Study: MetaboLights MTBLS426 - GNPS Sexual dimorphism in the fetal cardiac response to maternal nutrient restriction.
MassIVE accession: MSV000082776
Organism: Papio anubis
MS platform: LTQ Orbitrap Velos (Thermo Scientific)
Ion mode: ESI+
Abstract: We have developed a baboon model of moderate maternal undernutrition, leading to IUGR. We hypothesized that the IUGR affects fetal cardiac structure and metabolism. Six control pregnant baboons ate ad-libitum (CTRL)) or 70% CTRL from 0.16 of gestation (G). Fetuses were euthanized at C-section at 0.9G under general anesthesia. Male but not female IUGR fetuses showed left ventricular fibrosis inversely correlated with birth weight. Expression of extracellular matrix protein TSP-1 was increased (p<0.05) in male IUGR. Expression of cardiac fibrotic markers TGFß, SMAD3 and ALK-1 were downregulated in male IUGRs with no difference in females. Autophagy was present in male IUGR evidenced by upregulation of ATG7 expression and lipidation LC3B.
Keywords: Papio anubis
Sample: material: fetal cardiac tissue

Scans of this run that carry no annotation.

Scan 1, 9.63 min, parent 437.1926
197.227:22 239.262:36 303.190:31 336.905:25 338.881:28 377.204:55 394.216:22 414.224:89 415.665:20 419.412:100

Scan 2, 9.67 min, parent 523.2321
442.030:20 463.284:26 465.443:100 481.331:19 493.330:16 504.502:14 505.490:79 512.256:27 514.589:92 517.950:14

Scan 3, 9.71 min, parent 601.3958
184.170:21 185.173:14 216.123:32 217.127:20 218.128:7 298.201:8 299.205:11 500.305:9 501.307:13 601.396:100

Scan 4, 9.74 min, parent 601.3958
184.081:62 185.119:37 216.047:48 217.048:35 298.172:62 299.163:89 300.166:70 469.480:31 500.377:39 501.323:100

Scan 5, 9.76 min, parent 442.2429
123.014:6 216.087:70 228.117:100 242.019:4 298.190:7 356.108:5 357.144:10 370.933:14 424.408:8 433.815:4

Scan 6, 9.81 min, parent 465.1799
117.010:15 181.026:14 277.012:10 321.030:9 331.131:100 369.184:11 377.091:38 387.191:17 409.109:21 433.154:38

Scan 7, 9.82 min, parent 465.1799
331.333:4 387.319:42 408.309:16 409.275:100 426.125:5 433.331:75 446.742:8 448.356:8 455.771:5 456.853:10

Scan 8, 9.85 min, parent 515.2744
314.670:26 384.846:33 416.297:51 422.494:60 444.158:42 455.288:35 474.209:27 483.450:28 506.073:100 506.926:97

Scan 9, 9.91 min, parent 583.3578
159.019:4 168.053:57 216.072:41 298.183:3 369.264:100 451.327:20 496.287:3 522.127:26

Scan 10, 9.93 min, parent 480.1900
413.735:4 419.398:37 420.249:5 424.207:4 438.250:6 462.433:11 463.232:100 472.156:8

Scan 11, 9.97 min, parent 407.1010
214.201:8 287.195:15 335.195:6 337.289:11 346.084:9 349.309:7 351.146:89 371.289:7 389.277:100 390.332:7

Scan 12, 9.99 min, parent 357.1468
189.131:23 215.199:27 221.213:28 233.142:27 243.224:27 257.261:25 275.154:35 316.063:37 325.074:37 339.309:100

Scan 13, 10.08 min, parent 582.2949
482.728:8 489.107:35 490.215:17 495.330:100 503.724:11 535.984:13 538.304:7 564.928:21 573.454:9 576.909:7

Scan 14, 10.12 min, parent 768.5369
184.113:17 302.198:8 385.300:40 467.422:100 585.467:31 627.777:7 668.550:27 707.595:4 750.606:6

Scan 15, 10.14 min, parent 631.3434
244.114:11 262.126:54 344.304:9 371.238:100 372.372:12 416.397:10 417.336:10 584.500:10 613.394:27 614.442:18

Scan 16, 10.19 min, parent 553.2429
376.759:8 492.100:9 493.263:13 495.285:100 506.765:17 522.576:8 526.394:11 535.508:14 544.349:53 545.039:17

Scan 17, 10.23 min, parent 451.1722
319.303:11 331.365:11 358.135:25 384.135:11 390.016:100 408.252:11 410.256:99 426.316:15 428.188:29 433.433:29

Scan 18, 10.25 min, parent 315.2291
83.071:16 97.107:41 109.076:9 187.188:10 213.159:17 255.218:15 269.242:15 279.318:21 297.195:100 298.258:13

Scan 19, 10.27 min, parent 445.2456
176.951:6 341.069:6 391.700:6 404.197:6 409.370:7 427.214:24 428.289:21 429.145:100 436.807:36 437.533:16

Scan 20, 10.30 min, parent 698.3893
482.423:17 508.458:6 558.511:26 564.493:19 596.266:7 598.434:100 599.547:18 620.226:8 663.660:5 681.511:9

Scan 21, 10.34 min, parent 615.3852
200.140:16 216.146:100 298.270:25 371.159:19 401.334:90 429.384:32 430.372:61 515.793:10 595.055:20 598.599:13

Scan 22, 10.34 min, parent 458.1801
119.085:54 120.089:29 135.934:4 149.023:5 203.070:6 221.080:6 357.146:4 369.096:36 387.107:100 441.162:4

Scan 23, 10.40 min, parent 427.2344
129.046:5 269.241:55 287.302:8 315.362:6 334.043:100 334.891:7 367.259:9 409.473:20 410.337:10 418.678:5

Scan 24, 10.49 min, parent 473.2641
200.154:10 279.213:12 364.907:14 380.373:100 428.885:19 431.301:11 432.171:19 437.396:15 455.410:25 456.287:12

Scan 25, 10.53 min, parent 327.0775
133.132:45 174.975:34 221.118:41 239.214:25 251.102:100 253.255:19 267.263:23 295.223:43 309.146:83 318.305:31

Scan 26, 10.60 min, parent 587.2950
373.400:23 463.237:32 481.077:27 494.809:100 495.533:69 525.873:25 569.666:70 570.662:48 578.708:72 579.480:28

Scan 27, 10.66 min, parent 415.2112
119.021:100 126.947:3 133.023:11 247.201:4 277.236:8 279.229:3 295.242:23 383.958:4 397.220:5

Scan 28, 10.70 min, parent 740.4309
168.109:34 326.188:11 369.346:71 373.178:100 451.387:37 569.514:10 664.301:14 693.647:20 722.520:12 723.492:52

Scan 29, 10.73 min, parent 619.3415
123.116:19 136.052:12 145.050:5 202.107:100 216.123:24 405.222:30 419.231:17 583.360:9 587.319:6 619.338:70

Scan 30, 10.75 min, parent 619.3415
202.045:32 405.395:43 419.295:15 546.787:10 556.467:13 559.552:11 561.553:11 583.418:100 584.464:28 587.399:11

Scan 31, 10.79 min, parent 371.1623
185.218:63 259.150:38 268.174:50 297.148:100 315.136:57 325.218:32 343.318:41 353.341:38 355.059:30 362.871:26

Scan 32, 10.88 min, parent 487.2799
327.218:30 367.417:26 411.190:26 425.358:27 427.199:53 429.252:33 431.312:100 455.231:35 469.300:48 475.768:30

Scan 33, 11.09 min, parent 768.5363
184.100:22 302.241:5 385.299:23 467.433:100 468.524:4 585.580:4 627.703:4 668.597:24 751.488:4

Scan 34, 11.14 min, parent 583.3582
168.134:13 216.109:58 298.310:28 369.299:100 414.083:25 416.252:31 433.005:16 451.403:12 517.465:14 522.348:26

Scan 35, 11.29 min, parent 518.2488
181.182:13 384.310:12 403.083:12 441.294:27 455.355:34 472.075:14 500.413:29 501.393:100 509.777:15 510.425:12

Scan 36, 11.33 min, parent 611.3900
184.100:92 228.091:48 302.238:41 310.361:98 355.215:35 385.419:28 467.478:34 511.418:100 539.112:28 593.669:63

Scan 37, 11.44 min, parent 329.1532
209.137:100 251.039:6 253.089:11 311.284:16

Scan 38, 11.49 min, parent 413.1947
110.989:4 119.034:7 129.058:3 132.910:18 279.110:100 317.215:4 381.241:6 395.216:38 396.271:3

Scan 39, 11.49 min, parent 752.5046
168.138:75 184.073:3 184.169:20 302.194:3 369.238:13 385.269:11 451.317:24 612.383:3 652.416:15 752.505:100

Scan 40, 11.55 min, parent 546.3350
170.120:38 407.451:10 425.407:91 440.401:6 456.428:21 457.457:100 483.470:27 485.450:37 486.435:7 488.742:13

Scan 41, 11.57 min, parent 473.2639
342.974:16 373.838:12 380.384:100 381.290:15 415.401:13 431.421:14 432.229:43 437.385:12 455.486:27 464.869:14

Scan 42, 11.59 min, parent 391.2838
71.088:18 113.091:31 148.943:100 166.999:35 251.221:5 261.205:8 279.218:89 345.379:10 373.351:26 381.821:7

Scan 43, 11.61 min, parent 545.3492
452.459:4 457.465:9 472.721:4 478.399:27 479.110:5 482.690:19 485.346:9 488.213:100 488.899:18 495.427:9

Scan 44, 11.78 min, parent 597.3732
159.060:6 182.053:39 216.040:100 298.120:14 383.275:61 465.492:19 498.033:8 499.427:41 541.448:6 580.470:7

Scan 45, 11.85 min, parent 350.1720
124.102:5 135.957:100 162.098:3 218.177:11 256.109:24

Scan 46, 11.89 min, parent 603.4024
531.117:5 536.857:62 537.498:21 543.209:3 544.657:5 545.452:100 546.879:3 553.527:4 557.764:11 592.448:3

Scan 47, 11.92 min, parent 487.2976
263.046:14 319.111:60 371.165:8 375.172:100 429.321:3

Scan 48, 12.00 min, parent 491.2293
202.071:40 371.183:63 384.799:69 391.826:63 424.497:47 431.381:100 447.841:28 449.283:96 473.211:72 474.288:70

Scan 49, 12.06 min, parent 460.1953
119.025:61 133.013:7 135.014:9 186.146:5 265.118:16 295.200:5 366.299:24 383.262:100 415.351:29 443.283:12

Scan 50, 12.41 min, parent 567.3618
284.200:25 285.214:6 397.160:4 466.716:4 467.478:5 485.390:100 486.386:14 509.436:6 520.724:8 524.973:6

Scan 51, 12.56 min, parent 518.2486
373.386:13 413.373:19 441.392:100 442.471:18 451.382:24 452.114:23 452.784:11 501.218:14 510.248:12 512.537:10

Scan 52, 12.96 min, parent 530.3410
170.143:11 439.420:24 451.422:10 453.526:12 454.507:9 457.743:7 463.515:80 464.161:19 467.447:100 469.439:5

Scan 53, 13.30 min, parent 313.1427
91.085:20 149.042:40 205.116:100 207.226:37 215.212:68 253.226:60 257.094:72 271.266:28 295.297:81 296.343:31

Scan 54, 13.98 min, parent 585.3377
216.104:56 298.202:7 351.982:4 371.272:100 385.268:19 386.282:8 453.301:5 531.558:26 535.799:48 538.442:9

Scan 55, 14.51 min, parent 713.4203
158.980:5 216.059:100 242.106:3 298.161:33 416.248:11 499.363:69 538.389:8 581.459:44

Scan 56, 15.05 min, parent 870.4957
216.047:23 298.199:23 373.216:57 455.347:70 499.362:32 573.368:11 581.545:22 656.463:100 770.754:14 823.678:17

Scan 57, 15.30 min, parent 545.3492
184.073:13 466.974:10 472.436:49 473.102:12 478.569:100 526.517:5 527.388:19 528.450:5 533.445:22 534.345:4

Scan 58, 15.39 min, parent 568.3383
184.019:100 497.010:15 502.755:98 550.447:92 551.386:8

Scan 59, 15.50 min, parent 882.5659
216.139:11 298.186:33 385.331:42 467.413:60 499.404:43 581.499:80 585.478:26 668.562:44 699.522:48 750.655:100

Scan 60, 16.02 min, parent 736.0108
221.170:3 229.748:3 251.800:3 626.849:3 627.572:5 635.761:100 636.503:15 658.747:6 664.534:82 665.298:4

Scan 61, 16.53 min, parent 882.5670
184.139:6 298.171:37 385.308:12 467.401:54 499.382:28 581.459:100 668.553:34 742.560:4 750.652:17 782.576:55

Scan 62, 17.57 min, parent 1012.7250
90.063:13 131.071:7 133.086:100 134.089:21 135.090:4 175.097:3 177.112:19 178.116:6 278.079:3 363.918:3

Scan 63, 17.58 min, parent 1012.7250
811.707:15 812.638:59 813.613:100 814.305:3 994.596:4 995.766:15

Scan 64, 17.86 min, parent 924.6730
636.651:3 723.697:14 724.628:67 725.591:100 906.750:8 907.883:11

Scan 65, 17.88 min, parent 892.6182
411.332:5 587.399:6 631.560:5 635.475:5 675.450:33 693.455:100 856.819:5 857.738:30 874.597:11 875.762:5

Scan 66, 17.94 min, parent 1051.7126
367.283:5 385.285:10 467.433:36 585.560:4 610.436:3 668.547:38 750.666:100 868.661:7 911.697:5 951.769:56

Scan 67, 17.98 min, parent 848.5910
235.145:6 367.325:7 499.459:6 587.540:11 591.509:7 631.446:38 649.475:100 813.751:35 830.836:12 831.785:10

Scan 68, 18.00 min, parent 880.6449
637.525:3 679.577:15 680.562:63 681.543:100 862.695:5 863.802:13

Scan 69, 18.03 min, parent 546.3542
184.011:100 388.347:6 459.807:3 528.425:92 529.451:27

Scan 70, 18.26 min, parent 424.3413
239.146:13 245.247:7 263.300:4 269.248:5 365.428:4 407.406:100

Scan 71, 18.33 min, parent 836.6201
592.432:4 635.517:13 636.561:73 637.508:100 651.677:21 818.672:7 819.706:15

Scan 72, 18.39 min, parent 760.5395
183.942:26 279.024:6 411.309:6 499.387:5 503.404:5 543.308:48 561.317:100 725.663:40 742.498:8 743.709:7

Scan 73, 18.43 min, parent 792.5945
549.421:3 591.525:17 592.482:61 593.478:100 607.763:7 651.673:4 774.528:5 775.683:14

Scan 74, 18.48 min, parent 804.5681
587.426:28 605.458:100 619.740:18 663.674:10 744.672:12 745.646:46 769.672:16 772.446:8 786.576:64 787.642:16

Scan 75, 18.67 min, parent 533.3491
237.180:32 297.143:24 331.277:23 392.416:94 441.417:21 477.363:41 505.473:31 515.434:74 516.433:41 524.836:100

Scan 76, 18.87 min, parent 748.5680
90.063:7 131.070:5 133.086:100 134.089:27 135.089:6 177.112:21 178.115:9 184.073:100

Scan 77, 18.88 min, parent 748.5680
183.993:6 480.460:4 547.406:20 548.408:75 549.405:100 563.577:5 712.647:4 730.581:15 731.647:17 748.568:3

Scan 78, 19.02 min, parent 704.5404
90.063:9 131.070:3 133.086:100 134.089:30 135.090:7 177.112:21 178.115:7 184.073:47 521.344:40 645.339:21

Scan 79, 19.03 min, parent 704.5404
184.081:4 461.343:3 503.391:21 504.386:72 505.381:100 645.509:18 686.585:9 687.660:21

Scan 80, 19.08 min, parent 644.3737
416.398:12 451.421:6 453.498:10 499.409:11 567.506:14 568.457:38 581.492:100 583.496:21 626.371:13 627.513:13

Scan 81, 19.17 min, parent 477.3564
136.983:7 193.046:5 341.336:100 342.327:6 395.381:4 419.290:34

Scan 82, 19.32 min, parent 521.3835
102.067:27 124.081:14 131.070:4 133.086:100 146.094:8 155.099:6 177.112:30 184.073:10 314.279:4 462.254:4

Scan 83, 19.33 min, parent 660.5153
90.063:7 133.086:100 134.089:33 135.090:8 177.112:22 178.116:8 179.118:3 184.073:90

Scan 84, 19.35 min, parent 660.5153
176.993:4 184.056:7 417.323:3 459.383:28 460.382:80 461.354:100 554.069:3 601.471:4 642.394:6 643.571:36

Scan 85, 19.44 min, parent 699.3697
439.515:47 514.476:51 601.638:35 617.412:25 639.537:34 640.587:91 663.068:30 681.431:100 682.228:47 690.606:30

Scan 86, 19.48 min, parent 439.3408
109.077:5 123.010:5 263.197:6 267.315:25 341.371:9 395.449:100 396.327:6 421.279:26 422.505:23 430.979:4

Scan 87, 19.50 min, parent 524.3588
184.044:100 185.108:14 186.043:8 417.420:23 506.490:36

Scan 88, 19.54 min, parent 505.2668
123.065:4 124.028:3 135.993:100 162.136:4 218.117:21 277.304:3 411.345:19 445.445:8 446.426:4 458.355:16

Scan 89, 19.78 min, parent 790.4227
184.084:5 373.302:42 383.353:12 419.276:52 591.549:5 605.642:100 743.586:6 754.548:45 755.589:7 772.586:5

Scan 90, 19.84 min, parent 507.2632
123.037:4 124.119:4 135.919:7 136.930:4 137.980:100 220.181:16 411.340:10 447.181:7 460.397:15 489.265:7

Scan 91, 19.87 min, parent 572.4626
90.063:6 133.086:100 134.089:38 135.090:10 146.982:16 177.112:22 178.116:9 184.073:77 372.229:7 373.230:6

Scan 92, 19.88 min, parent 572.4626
184.020:10 371.296:34 372.283:74 373.296:100 465.847:4 513.408:14 554.488:14 555.513:62

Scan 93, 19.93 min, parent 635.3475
123.117:21 138.049:18 184.073:43 185.077:8 202.107:6 216.123:100 383.254:11 421.228:64 570.351:9 635.349:77

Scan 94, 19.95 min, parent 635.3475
184.065:16 216.068:23 383.270:8 421.303:43 494.517:6 567.536:8 597.464:100 599.502:20 617.474:15 618.559:11

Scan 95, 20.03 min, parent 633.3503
183.985:7 216.092:25 383.267:11 419.274:47 448.409:6 546.301:6 567.450:5 573.456:5 597.422:100 615.470:7

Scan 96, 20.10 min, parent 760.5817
183.997:100 185.035:5 439.489:12 561.546:28 673.514:6 701.589:5 710.555:84 728.547:8 742.562:26 743.686:5

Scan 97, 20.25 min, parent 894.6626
486.373:5 624.598:4 679.477:18 680.581:56 681.570:100 813.611:4 858.550:7 862.600:4 876.672:15 877.870:17

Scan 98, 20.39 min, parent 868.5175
216.076:36 298.156:18 324.208:13 371.239:100 453.340:36 499.366:38 571.375:17 581.472:34 654.505:55 821.618:31

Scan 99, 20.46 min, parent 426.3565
247.256:16 255.087:12 265.296:24 269.142:12 283.207:23 297.161:19 311.293:14 325.341:12 367.318:100 408.344:13

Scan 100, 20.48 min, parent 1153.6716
373.230:26 455.343:14 581.458:22 656.509:14 738.534:72 782.607:35 864.671:28 939.637:100 1021.729:16 1106.811:14

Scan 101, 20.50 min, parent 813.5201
184.010:19 451.422:34 453.440:31 512.486:15 628.642:30 668.551:39 734.579:56 750.568:100 752.618:48 795.456:16

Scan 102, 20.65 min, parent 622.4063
184.012:100 259.168:7 364.429:6 392.380:10 481.383:8 496.513:29 604.481:13 605.527:4

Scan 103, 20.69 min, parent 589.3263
333.274:27 465.279:43 503.038:47 529.585:28 530.653:47 531.409:100 546.420:42 570.592:31 571.363:44 572.598:45

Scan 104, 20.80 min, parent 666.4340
183.984:40 467.519:4 481.449:37 525.300:17 542.589:3 616.433:100 634.492:7 648.515:26 649.459:4 657.627:5

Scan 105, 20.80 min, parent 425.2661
95.085:15 97.101:7 109.101:12 123.116:7 215.138:6 250.975:5 335.673:6 365.198:8 391.224:7 425.262:100

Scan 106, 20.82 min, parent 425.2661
247.215:20 255.201:19 269.190:21 283.210:36 297.321:16 311.314:25 365.298:19 367.349:100 407.404:19 408.473:26

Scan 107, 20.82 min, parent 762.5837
133.086:63 134.089:18 135.091:4 177.112:19 178.115:8 184.073:100 185.077:12 186.077:4 221.138:3 549.337:5

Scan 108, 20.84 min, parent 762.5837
184.035:10 503.497:4 505.509:4 547.431:25 548.390:82 549.411:100 577.591:13 730.476:7 744.595:15 745.634:19

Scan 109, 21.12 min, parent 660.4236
184.032:100 185.020:4 477.554:3 506.484:3 517.493:5 519.510:10 601.388:36 628.633:3 642.597:22

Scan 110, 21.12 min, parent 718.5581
90.063:4 131.070:3 133.086:78 134.089:22 135.090:6 177.112:25 178.116:9 184.073:100 202.107:3 504.305:4

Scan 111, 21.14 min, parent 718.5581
183.985:12 503.355:25 504.371:85 505.405:100 567.603:6 577.657:6 668.506:6 686.558:7 700.484:13 701.642:25

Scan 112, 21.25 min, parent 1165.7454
298.162:25 467.392:44 581.428:68 668.490:56 750.591:100 782.570:55 864.622:93 951.702:62 982.658:67 1033.767:92

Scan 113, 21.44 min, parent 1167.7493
669.635:55 750.708:46 751.765:73 752.825:81 784.724:46 865.816:44 866.913:61 953.850:57 1035.984:100 1067.883:41

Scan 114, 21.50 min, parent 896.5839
298.159:11 399.272:10 481.420:26 499.333:11 581.437:82 663.546:7 682.586:8 699.479:44 764.630:100 821.634:14

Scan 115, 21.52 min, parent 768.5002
184.041:13 371.272:41 399.334:63 453.402:100 481.460:60 571.476:55 627.621:58 693.729:17 721.627:82 750.673:18

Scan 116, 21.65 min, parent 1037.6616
371.294:26 453.394:18 467.512:24 654.529:35 668.561:46 721.547:12 736.637:100 750.763:30 937.753:84 990.828:17

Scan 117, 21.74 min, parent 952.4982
341.315:84 425.509:46 519.498:53 549.472:29 566.445:20 591.596:23 642.620:26 811.749:78 834.529:27 934.716:100

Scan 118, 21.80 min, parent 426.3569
241.160:11 247.203:18 255.182:16 269.173:17 283.266:21 297.312:22 311.266:17 325.348:10 367.395:100 384.932:22
